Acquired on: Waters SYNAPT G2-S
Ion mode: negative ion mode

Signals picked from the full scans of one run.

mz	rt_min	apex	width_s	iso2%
322.841	0.22	4.0e2	14	-
254.916	0.24	2.8e2	22	-
239.903	0.29	3.0e2	10	-
254.921	0.49	2.8e2	6	-
115.989	0.56	1.8e3	7	-
116.986	0.56	1.5e3	7	-
307.151	0.62	4.0e3	4	-
217.119	0.62	1.0e3	4	-
145.098	0.62	8.6e2	6	-
215.032	0.64	3.1e3	4	-
165.040	0.64	3.0e3	4	-
126.003	0.64	7.6e2	6	-
135.029	0.65	2.6e3	5	-
217.029	0.65	8.8e2	4	-
242.078	0.65	3.7e2	5	-
191.055	0.67	4.1e3	4	-
711.220	0.67	3.6e3	4	-
209.066	0.67	3.2e3	3	-
451.111	0.67	2.8e3	3	-
300.040	0.67	2.1e3	3	-
152.002	0.67	2.0e3	3	-
143.034	0.67	9.1e2	3	-
185.056	0.67	6.6e2	4	-
212.024	0.67	5.2e2	8	-
173.056	0.69	4.4e3	4	-
549.167	0.69	3.0e3	4	-
144.030	0.69	2.8e3	4	-
763.188	0.69	2.1e3	4	-
117.019	0.69	1.7e3	5	-
119.034	0.69	1.5e3	4	-
163.024	0.69	6.5e2	4	-
209.030	0.71	3.6e3	3	-
111.020	0.71	2.7e3	7	-
146.045	0.71	2.6e3	4	-
273.028	0.71	2.4e3	4	-
369.104	0.71	2.1e3	4	-
159.029	0.71	2.0e3	7	-
158.045	0.71	1.8e3	3	-
116.035	0.71	7.5e2	4	-
253.049	0.71	7.1e2	8	-
